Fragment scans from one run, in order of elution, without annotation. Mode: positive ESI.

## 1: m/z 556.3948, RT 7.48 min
mz,intensity
98.0941,613
110.1054,647
117.0926,590
173.0899,500
199.0882,636
227.1896,568
237.1150,534
243.1385,511
281.0765,477
297.2088,522
313.1886,556
329.2003,579
367.1922,579
470.1690,522
518.5106,545
519.3115,999
541.2714,545
553.4450,522

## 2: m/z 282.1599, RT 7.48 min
mz,intensity
55.9789,362
106.8446,346
107.0467,999
107.0628,340
119.0845,500
120.0526,560
120.0928,313
123.0805,604
147.0987,307
167.0423,346
170.1021,302
171.1008,417
180.0797,417
183.0647,823
226.0958,884
227.0998,472
257.8675,373
282.1575,801

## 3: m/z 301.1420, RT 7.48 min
mz,intensity
109.0969,295
138.0207,487
151.0354,359
159.1000,295
166.0175,410
167.0294,371
167.0680,314
181.0402,685
203.9963,307
212.1447,365
224.1458,282
230.1452,275
231.1597,301
239.1421,314
246.1858,999
253.1081,288
284.1884,269
299.2092,307

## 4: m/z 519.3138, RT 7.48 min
mz,intensity
73.0799,386
107.0793,386
112.0711,447
114.0966,438
135.1257,386
233.2263,377
241.0636,377
243.1316,570
268.2946,377
316.1830,447
380.1269,386
384.2593,438
481.2300,570
481.2589,692
514.4125,482
515.4016,394
517.4242,639
519.3073,999

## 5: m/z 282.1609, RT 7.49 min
mz,intensity
105.0437,318
107.0483,833
119.0848,394
120.0533,909
123.0788,443
133.0582,403
135.0778,452
154.0657,408
181.0760,358
183.0651,627
196.0715,448
197.0818,605
197.1228,309
224.1165,300
226.0945,654
227.0940,663
252.1173,350
282.1603,999

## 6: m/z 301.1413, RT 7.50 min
mz,intensity
123.1058,266
138.0402,294
166.0210,244
166.7979,244
168.0017,250
170.0967,328
181.0441,361
182.0444,239
182.0915,255
186.0910,261
192.0020,278
198.1302,261
213.1393,255
216.1282,405
225.1092,278
231.1612,350
246.1835,999
255.1958,300

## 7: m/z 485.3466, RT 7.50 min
mz,intensity
117.0688,180
150.9033,117
159.1099,142
167.0730,163
171.1184,142
176.1487,125
184.8847,133
219.0407,136
243.2035,131
261.1442,120
285.2462,125
296.1493,114
305.8246,150
316.9758,125
360.3210,122
440.3555,125
483.3272,125
485.3435,999

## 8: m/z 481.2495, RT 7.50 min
mz,intensity
95.0778,810
121.0583,723
131.0841,792
161.0667,775
183.1297,723
197.0767,844
235.0505,740
235.1390,792
246.1582,844
246.1863,861
273.3057,723
296.1972,740
310.0753,775
326.7706,999
363.2095,740
425.1807,930
441.6638,861
479.3221,982

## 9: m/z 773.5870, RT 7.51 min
mz,intensity
87.0101,237
118.0961,303
123.9087,237
185.1256,247
190.7684,262
219.1743,999
220.1758,414
247.1115,298
317.9440,232
332.1789,282
371.0005,262
445.8146,262
496.7396,232
503.7778,247
513.4376,232
575.5885,252
771.4573,358
773.5827,580

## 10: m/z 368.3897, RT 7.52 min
mz,intensity
52.8995,185
91.0554,131
117.9686,131
130.1198,124
130.1581,182
149.1189,182
185.9743,135
200.0779,141
209.1109,121
209.2145,198
240.0417,124
242.1866,138
284.2891,135
296.1532,128
313.3401,168
352.2327,135
366.3002,155
368.3861,999

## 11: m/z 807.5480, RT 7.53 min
mz,intensity
147.0866,225
150.1292,200
228.0935,225
243.9399,215
250.1748,200
263.1617,236
304.2292,195
339.2833,190
403.2833,195
405.7613,205
408.6733,246
409.1885,225
574.2954,312
709.4373,195
719.4977,246
770.4150,215
771.9350,230
807.5536,999

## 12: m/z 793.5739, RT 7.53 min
mz,intensity
61.9610,426
132.9939,345
284.8196,301
306.1729,433
326.1881,353
353.1597,323
361.0772,309
369.7864,294
419.7399,389
506.3366,375
508.1611,294
528.0171,338
594.4210,382
607.3846,330
641.3955,353
686.9598,411
785.4984,536
793.5653,999

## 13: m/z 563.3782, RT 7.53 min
mz,intensity
163.1600,284
184.8902,278
301.2129,278
307.1035,305
326.3499,291
326.7815,312
331.3960,284
332.8760,278
424.2416,278
466.2755,291
495.3257,278
521.3789,298
521.4381,284
523.3837,430
525.3099,569
546.4655,278
561.3920,999
561.4677,278

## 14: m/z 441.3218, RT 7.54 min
mz,intensity
115.0704,158
123.1147,354
159.1151,154
163.1474,183
174.9489,150
189.1693,179
260.2382,168
299.2231,183
315.0195,140
331.1172,143
383.2067,136
389.9376,218
425.3207,136
429.4643,147
438.4159,158
439.2748,175
439.3040,172
441.3155,999

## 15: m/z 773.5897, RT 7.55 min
mz,intensity
107.9668,298
210.1513,243
211.1016,243
219.1723,789
220.1797,508
221.1812,243
224.8795,243
249.1308,287
289.2341,243
321.9031,248
331.1570,243
481.2870,248
509.3466,304
622.4333,248
755.4890,304
771.4642,304
771.5081,601
773.5945,999

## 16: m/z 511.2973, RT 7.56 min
mz,intensity
105.0704,234
109.0970,172
170.9703,176
174.1234,172
184.8838,190
226.8420,194
227.1628,212
258.2322,179
268.1677,198
273.1844,168
275.1117,746
276.1069,165
284.8232,249
422.2315,172
422.3461,209
471.3614,172
486.2692,223
511.2909,999

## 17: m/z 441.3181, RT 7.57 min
mz,intensity
127.0728,469
139.1112,428
154.0247,459
159.1177,398
175.0228,438
204.1756,489
214.1521,438
231.1339,438
264.1315,489
273.1087,398
327.2102,500
370.2296,418
373.3011,479
377.2107,591
399.3284,520
438.3495,408
439.1958,418
441.3126,999

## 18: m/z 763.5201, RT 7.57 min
mz,intensity
175.9588,280
187.0755,217
209.9408,259
216.1198,296
230.1485,238
233.1749,275
277.1364,233
282.1657,270
302.2539,243
306.1419,243
402.2851,285
481.3004,238
559.3646,301
609.8699,322
647.4493,270
727.9963,275
761.1569,254
763.5156,999

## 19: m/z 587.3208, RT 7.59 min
mz,intensity
131.0344,639
136.1179,285
147.1180,335
174.1286,341
201.8558,367
248.1330,329
273.2140,398
286.1314,297
325.8075,285
469.1730,291
475.1935,670
519.2603,392
520.2634,386
531.2556,790
533.2691,506
543.3809,291
584.4094,405
587.3135,999

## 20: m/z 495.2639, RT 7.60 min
mz,intensity
163.1503,245
184.8877,219
185.8986,270
189.1283,276
193.1901,260
201.1607,234
204.1699,213
381.1913,234
413.3626,239
427.7957,239
439.2000,531
441.2194,245
442.2171,411
448.2435,234
460.4876,213
475.3801,276
492.5571,260
495.2594,999

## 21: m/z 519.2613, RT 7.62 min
mz,intensity
95.0876,76
126.9897,76
150.8594,87
201.1549,79
252.1432,101
282.8446,79
289.0980,82
364.1796,114
423.2056,76
479.2645,999
480.2674,574
480.3529,82
481.3306,77
504.2365,81
516.4121,100
517.3634,107
517.4433,85
519.2578,988

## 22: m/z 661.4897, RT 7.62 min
mz,intensity
46.9625,184
150.1220,196
164.8552,188
182.1535,196
190.1643,204
197.0797,220
226.9557,216
243.1261,188
252.9087,244
383.1413,248
397.3062,188
495.2620,280
498.3250,220
519.2637,731
520.2742,276
551.3170,236
622.5177,184
661.4809,999

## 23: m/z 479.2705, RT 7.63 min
mz,intensity
79.8861,132
123.1080,132
147.1084,196
164.1556,119
174.0575,148
198.7793,132
251.0440,999
252.0418,391
253.0500,251
267.1481,145
271.2137,119
308.1049,391
324.8701,143
330.3242,172
363.1630,132
393.2103,124
467.9789,122
479.2652,943

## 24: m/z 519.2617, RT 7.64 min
mz,intensity
107.0854,46
119.0867,45
137.1320,43
158.0822,44
165.0877,37
171.0950,41
233.0318,40
364.1699,40
411.9792,44
438.7699,39
477.3082,43
479.0448,38
479.2696,76
505.1369,42
516.4639,55
517.3447,72
517.5726,41
519.2574,999

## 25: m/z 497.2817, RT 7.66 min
mz,intensity
92.0571,72
121.0693,81
228.1475,77
231.2153,74
253.0604,132
256.8296,71
277.7957,83
294.0738,74
299.0782,72
354.2788,75
385.1507,126
404.6993,90
440.2093,72
441.2114,480
442.2151,233
495.2624,90
495.3631,110
497.2764,999

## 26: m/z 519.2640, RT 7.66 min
mz,intensity
109.1009,43
135.0677,44
184.8928,48
212.1032,39
215.9088,39
251.1324,65
318.0824,39
343.0072,48
347.7010,48
440.2720,39
458.4433,41
461.0850,42
474.7112,39
500.1122,40
503.2060,50
503.2552,51
517.3608,43
519.2582,999

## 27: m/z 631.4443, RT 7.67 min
mz,intensity
158.9643,74
191.1425,79
198.0951,98
211.0841,76
321.9778,71
382.1550,73
445.5457,82
451.1382,79
497.2747,84
519.2592,71
520.2634,94
569.3864,79
572.3887,71
589.3798,81
589.4233,76
623.0933,77
629.4207,74
631.4348,999

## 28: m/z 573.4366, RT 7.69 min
mz,intensity
107.0463,112
123.1191,125
174.9936,115
175.1517,120
184.8935,122
215.1171,112
237.1273,132
273.1151,130
403.2314,127
416.1267,112
477.2780,117
487.3975,110
501.1503,112
531.3658,110
549.3821,142
557.4075,112
570.4860,110
573.4294,999

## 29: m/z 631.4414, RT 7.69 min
mz,intensity
96.0918,322
130.9817,275
147.0818,375
158.0937,288
158.9644,315
176.1594,382
265.1873,389
282.0417,349
350.3377,315
355.2200,295
363.1681,322
383.0352,288
473.3249,309
494.1216,295
585.4370,335
614.5084,322
629.4218,362
631.4386,999

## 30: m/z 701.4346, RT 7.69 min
mz,intensity
336.7913,125
397.2387,122
438.3158,150
461.3589,120
519.2407,122
530.3111,120
531.3842,127
552.9101,117
561.3335,137
589.3042,463
645.3643,999
645.4455,159
646.3713,311
657.4133,135
657.4485,142
661.4409,122
699.4808,229
701.4355,137

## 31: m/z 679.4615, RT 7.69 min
mz,intensity
110.1326,458
115.8831,486
184.8875,467
193.1540,523
277.1030,588
440.2097,458
456.1956,430
463.2034,439
519.2724,616
551.3274,999
567.3222,504
607.3807,728
623.3900,625
641.4914,430
677.4240,588
677.4569,681
677.5500,878
679.4613,961

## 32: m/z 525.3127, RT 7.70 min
mz,intensity
135.1142,352
174.0919,352
184.8796,647
208.0963,431
220.0438,402
229.1531,942
236.1202,331
237.0601,367
275.0529,481
275.1129,999
275.7300,367
285.8588,323
335.2082,316
346.0668,345
514.3499,367
522.5998,345
523.3873,467
523.4534,374

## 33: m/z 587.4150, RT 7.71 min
mz,intensity
114.0876,75
121.1002,80
135.1166,79
173.0796,72
184.8880,77
197.0715,73
251.0984,72
265.1418,96
275.1090,73
282.2727,109
330.2560,70
351.7066,82
407.3029,73
519.2560,353
520.2728,162
548.6505,75
584.4960,186
587.4147,999

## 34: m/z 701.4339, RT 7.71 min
mz,intensity
90.9738,190
118.0942,182
228.1467,249
255.0596,190
275.1123,182
276.1234,190
330.0933,186
466.6974,241
548.7624,186
604.6855,197
617.3751,276
645.3699,999
646.3672,798
647.3618,186
647.3746,245
647.4139,178
699.4804,399
701.4296,284

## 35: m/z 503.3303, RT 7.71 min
mz,intensity
133.0377,611
148.1193,680
184.8828,611
193.1486,638
213.1368,708
219.2061,569
231.1975,583
235.0509,916
271.2272,597
291.1098,555
309.1058,666
329.1570,555
348.1815,971
391.1911,597
429.3079,583
500.3592,638
501.3782,805
501.4716,999

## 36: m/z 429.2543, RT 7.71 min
mz,intensity
120.0772,184
127.0706,202
137.1311,197
146.0891,220
152.9939,264
237.0631,193
250.1090,188
255.2122,197
259.1318,206
293.0274,242
293.1264,999
311.1493,197
328.1867,197
332.0743,273
383.3199,197
399.3364,188
427.2850,193
427.3273,215

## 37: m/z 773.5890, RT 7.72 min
mz,intensity
77.9553,185
131.0844,189
163.1031,205
207.0239,185
217.1070,212
219.1716,677
220.1781,405
221.1761,208
303.1820,181
304.1254,185
360.3216,193
361.3689,240
395.6934,181
413.3303,205
457.2728,201
473.9838,197
519.2497,389
773.5815,999

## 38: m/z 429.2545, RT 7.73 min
mz,intensity
116.9850,411
123.1126,441
162.1328,460
163.1449,401
181.1449,500
190.1644,392
212.1035,764
221.1879,480
237.0673,470
258.2130,431
293.1253,999
309.2702,480
311.2300,460
324.1749,470
352.2032,411
426.4258,450
427.3018,744
427.3676,450

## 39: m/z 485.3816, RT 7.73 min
mz,intensity
135.1165,169
143.0831,108
148.1096,144
189.0106,119
195.9804,139
211.1567,114
244.1422,136
264.1444,150
269.2248,186
275.1386,111
280.8099,111
306.2081,139
334.7273,125
447.3000,111
482.4063,125
483.3141,119
483.3614,225
485.3817,999

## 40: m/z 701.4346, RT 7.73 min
mz,intensity
136.1690,146
157.1928,132
158.9620,236
187.0709,202
226.9409,152
228.1509,393
237.0651,132
309.1827,163
508.3187,126
589.3031,205
617.3667,208
621.3968,132
645.3681,999
646.3658,348
658.4400,295
698.4590,143
699.3799,152
699.4821,168

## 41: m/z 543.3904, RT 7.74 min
mz,intensity
123.1236,101
133.1020,104
149.0704,97
163.1399,101
199.1670,97
223.1132,97
229.1893,117
243.1387,110
271.2501,104
291.1666,119
336.2329,132
376.1831,101
409.3540,90
431.2648,106
479.4637,101
503.4167,110
541.4400,141
543.3837,999

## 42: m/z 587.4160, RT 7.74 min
mz,intensity
107.0835,174
156.0892,152
158.9621,177
203.1409,253
219.1728,999
223.1340,137
237.0543,140
248.2239,143
325.1755,137
357.2489,171
454.1328,177
463.2980,149
472.1265,137
472.2217,146
488.3343,152
519.2515,402
520.2686,335
585.3799,231

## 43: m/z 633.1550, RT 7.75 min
mz,intensity
107.0854,183
114.9956,243
136.1130,202
160.1158,217
209.1971,221
235.0506,202
266.9968,187
281.0497,183
283.2596,195
303.1642,183
359.2149,195
374.3126,228
543.4265,195
574.4001,240
593.4784,198
631.3916,374
631.4403,389
633.1472,999

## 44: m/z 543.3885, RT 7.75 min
mz,intensity
73.0645,141
121.0605,182
163.1473,179
174.9385,175
246.2238,182
345.3594,151
372.7047,144
399.2642,189
489.2929,165
489.9447,158
498.2579,206
500.3037,151
520.0978,161
540.5579,151
540.8359,165
541.3359,144
541.4319,271
543.3856,999

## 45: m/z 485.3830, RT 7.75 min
mz,intensity
132.9296,510
187.1542,573
220.2088,510
222.1773,479
227.1925,406
279.1143,510
307.0406,500
310.1455,468
317.1743,448
326.1988,364
341.2364,364
400.7211,635
428.3139,364
454.3103,364
482.4531,999
483.3581,406
483.3687,416
483.4204,385

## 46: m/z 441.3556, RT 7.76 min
mz,intensity
120.0792,183
150.0682,150
160.2065,150
172.1144,157
187.0725,183
197.1019,165
213.1074,176
236.1106,150
236.1443,150
243.2098,165
244.1357,228
256.1092,206
259.1346,161
267.1480,183
279.1942,153
286.2388,150
351.2545,165
441.3503,999

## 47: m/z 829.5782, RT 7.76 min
mz,intensity
107.9626,143
128.9530,126
174.1231,148
243.1391,132
441.2916,126
601.3853,126
688.4439,209
715.4635,126
716.4382,154
717.4591,233
726.4866,151
754.4759,244
755.4942,999
756.5001,601
773.4595,167
793.6412,126
811.5612,129
829.5869,294

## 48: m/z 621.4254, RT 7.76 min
mz,intensity
125.0235,709
149.1237,623
163.1447,724
167.0319,796
222.9523,738
227.9401,593
240.9985,709
262.8775,840
283.1290,738
289.0473,593
361.2851,738
411.1434,666
454.5564,666
550.4833,608
571.9175,680
584.3989,811
618.9171,608
619.3714,999

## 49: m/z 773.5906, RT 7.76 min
mz,intensity
163.1193,230
178.9893,218
184.8847,218
204.1440,206
219.1736,825
228.1522,194
249.8349,239
283.2697,206
303.1746,210
374.2972,222
394.7471,194
408.2548,222
472.7229,198
497.3670,206
519.2513,396
721.4849,255
772.0121,336
773.5856,999

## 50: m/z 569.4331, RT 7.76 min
mz,intensity
63.8872,221
142.0747,285
157.1004,999
163.1123,216
181.0589,212
203.1433,402
219.1173,229
219.1684,238
236.1177,281
248.1138,251
306.1945,489
307.2001,342
308.2056,342
363.2635,700
364.2734,415
551.3757,225
566.3619,260
567.3636,813

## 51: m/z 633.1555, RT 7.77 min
mz,intensity
122.0942,385
158.9634,409
163.1066,401
184.8918,480
188.9775,409
223.0624,551
226.9455,629
266.9822,440
286.0066,425
300.0642,433
342.0127,377
356.0771,393
357.0645,519
385.9543,401
393.2301,385
415.3474,377
573.4656,377
631.4335,999

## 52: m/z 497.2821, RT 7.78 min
mz,intensity
122.0964,236
135.1140,230
218.1256,219
275.1878,241
283.1960,213
324.1315,230
343.3317,253
363.7864,247
371.1540,286
391.2945,281
396.4098,236
413.2326,264
415.8424,241
419.9315,298
441.2119,999
478.4308,219
495.3802,449
495.4673,225

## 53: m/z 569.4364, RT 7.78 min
mz,intensity
107.0778,266
143.0853,243
143.9509,219
152.9444,238
189.1253,215
226.9496,257
235.0567,257
251.1422,434
264.7234,224
384.3333,290
398.3818,266
446.4285,229
494.4621,219
513.3881,238
525.4041,219
567.3685,999
567.4688,247
569.4410,331

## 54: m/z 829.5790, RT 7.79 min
mz,intensity
342.2483,120
475.2926,123
519.2551,128
554.3428,144
687.4202,171
715.4326,118
717.4490,142
727.4778,190
739.4767,120
740.4678,128
741.4818,123
754.4816,193
755.5016,999
756.4992,388
758.3141,118
758.4870,118
783.5637,164
826.0446,132

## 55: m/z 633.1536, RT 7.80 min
mz,intensity
115.0704,177
158.1450,165
188.1087,205
209.1140,212
220.1382,169
270.9781,165
283.0436,177
341.0163,189
345.2637,212
357.0701,295
361.0246,177
463.2894,181
508.9831,224
585.4346,165
593.4542,169
629.7598,173
631.4353,330
633.1488,999

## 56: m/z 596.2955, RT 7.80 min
mz,intensity
111.0390,38
122.0944,81
158.9646,42
235.1608,54
251.0353,40
275.1222,39
311.2897,41
441.2107,66
455.0367,50
495.0117,44
497.2814,44
503.7428,48
555.4595,47
564.8148,41
567.1967,42
593.5208,49
594.3472,44
596.2919,999

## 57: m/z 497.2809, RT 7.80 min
mz,intensity
125.1283,285
150.1318,351
211.1423,285
217.1832,256
289.1899,285
301.7869,285
357.8850,274
363.7148,309
379.7858,280
420.3033,280
438.2078,256
441.2213,518
442.2273,410
449.4242,256
459.2689,256
495.3951,375
495.4281,500
497.2772,999

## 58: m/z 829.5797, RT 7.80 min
mz,intensity
113.0637,171
122.0966,181
186.0831,178
346.9300,171
400.0088,171
519.2656,188
594.4167,184
620.4341,194
687.4411,175
716.4469,165
717.4323,298
718.4515,236
727.5126,197
739.4476,217
755.4982,824
756.5061,999
757.5037,365
758.5254,204

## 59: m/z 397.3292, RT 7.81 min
mz,intensity
115.9689,344
121.1001,411
136.9575,386
147.1133,386
155.0267,353
186.0804,353
194.0958,411
198.1262,344
216.1432,302
224.1494,344
240.0820,378
247.1776,336
255.0722,395
265.1255,386
283.1060,420
300.2329,369
357.1419,311
397.3253,999

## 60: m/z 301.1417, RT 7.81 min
mz,intensity
65.9836,387
78.9160,330
131.0866,395
141.0712,362
166.0172,878
167.0244,338
172.1069,500
172.8597,306
181.0431,701
183.0384,346
185.1169,330
191.9996,516
194.0815,362
196.1086,330
212.2298,290
224.1103,362
245.2163,298
299.2155,999

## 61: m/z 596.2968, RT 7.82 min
mz,intensity
70.0242,26
123.0992,45
129.0752,27
137.9971,38
180.9626,27
184.8929,30
208.0358,30
213.1249,46
221.0574,29
230.1120,28
342.7678,26
411.0345,31
441.2159,36
497.2815,133
537.3101,28
553.4406,31
589.6652,29
596.2921,999

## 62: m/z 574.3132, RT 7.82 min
mz,intensity
116.0143,216
117.0213,92
135.8810,92
151.1504,116
168.9324,92
217.1977,98
234.2274,105
235.0468,167
291.1106,100
305.0692,149
347.1748,100
363.1689,100
368.1439,145
389.1377,114
445.1958,294
453.1912,105
532.3526,103
537.3071,999

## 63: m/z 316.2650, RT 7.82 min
mz,intensity
53.0038,99
119.0824,99
138.0122,124
142.0254,107
144.0799,107
174.0864,128
174.9330,105
176.0721,99
187.1052,120
203.1329,132
230.1524,277
258.1935,103
286.2209,134
300.2270,483
301.2357,355
303.1331,109
314.2511,111
316.2616,999

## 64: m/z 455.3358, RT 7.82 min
mz,intensity
148.9755,148
167.9877,155
178.1196,178
179.1385,166
185.1203,170
191.9966,152
195.1146,174
207.0895,178
226.1228,166
255.8736,155
275.2671,174
315.9527,181
331.2039,196
363.2666,155
406.0219,170
440.3975,166
453.3946,255
455.3330,999

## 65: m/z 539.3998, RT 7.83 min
mz,intensity
537.3074,999
537.3892,232

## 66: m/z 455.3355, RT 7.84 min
mz,intensity
109.0967,597
151.0107,648
159.1198,610
192.0046,584
208.0345,622
226.0447,635
227.1893,610
241.1466,610
246.1923,960
256.2682,701
315.0048,662
345.6883,701
357.0315,662
372.0464,999
392.0481,752
397.2261,610
404.0361,804
405.1395,597

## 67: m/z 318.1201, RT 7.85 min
mz,intensity
105.0404,288
107.0486,666
126.0116,293
146.0935,418
154.0140,378
163.1025,446
164.0534,299
167.0719,288
174.0835,299
197.0824,626
216.0543,299
260.0562,999
262.0532,751
300.2243,463
300.2465,288
316.1166,570
316.2274,277
316.2632,982

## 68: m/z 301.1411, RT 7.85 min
mz,intensity
169.0106,206
180.0051,232
180.2295,206
181.0411,999
185.1173,180
191.9936,196
197.1129,155
198.0809,129
198.1313,247
212.1523,247
217.8873,216
229.0712,247
245.1752,252
254.1875,247
272.1911,139
274.1484,252
299.1984,165
299.2225,268

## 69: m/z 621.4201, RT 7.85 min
mz,intensity
103.0641,296
110.0760,296
173.1106,363
175.1408,326
201.0896,303
228.2074,377
240.9613,407
259.1599,326
311.2924,370
313.1353,311
329.1709,377
340.2918,333
360.0789,385
409.1567,681
439.9876,392
576.3857,363
579.3378,474
621.4128,999

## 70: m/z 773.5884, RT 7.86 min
mz,intensity
178.9385,79
203.1370,148
219.1711,999
220.1668,111
236.1318,79
237.1514,81
250.1210,90
251.1451,79
291.1737,93
316.1234,84
398.2304,84
456.3145,83
511.3572,100
519.2670,97
609.3818,84
619.2730,88
725.4994,81
773.5838,760

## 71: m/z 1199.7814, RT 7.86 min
mz,intensity
219.0022,370
220.1658,387
429.0923,354
537.3278,306
537.3891,516
538.4033,282
539.4106,290
554.4266,370
564.2418,354
585.9679,298
700.8844,379
732.4210,596
733.4421,330
768.3711,338
789.4741,346
1197.7145,403
1197.7682,338
1199.7743,999

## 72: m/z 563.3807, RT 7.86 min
mz,intensity
161.0867,295
191.0185,393
201.1630,352
238.1271,328
244.8481,393
266.1565,401
272.2961,287
327.0078,434
375.3064,352
385.9773,352
407.1210,303
423.2003,295
432.8980,377
508.0438,311
521.4554,344
561.3556,295
561.8561,459
563.3761,999

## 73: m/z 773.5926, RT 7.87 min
mz,intensity
117.0882,97
128.1248,104
133.9804,81
139.9103,97
163.1116,117
203.1314,95
219.1055,79
219.1711,999
220.1717,227
223.0583,97
303.1724,175
305.1809,94
329.0737,95
400.2231,104
453.3053,79
489.2972,86
509.3362,114
511.3630,99

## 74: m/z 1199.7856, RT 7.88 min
mz,intensity
163.1192,226
219.1731,218
347.0963,163
437.1494,151
537.3829,214
538.3973,246
539.4295,174
550.9503,202
568.1062,159
631.4831,151
671.6714,178
685.4269,250
685.4785,238
731.4146,155
841.4293,182
902.6417,163
1197.7440,186
1199.7771,999

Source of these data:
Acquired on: maXis
Study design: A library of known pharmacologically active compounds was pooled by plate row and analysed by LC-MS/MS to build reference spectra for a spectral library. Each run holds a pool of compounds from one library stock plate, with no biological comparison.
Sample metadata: extract: methanol; dose: 10 µM; run type: standard
Project: NIH Pharmacologically Active Library
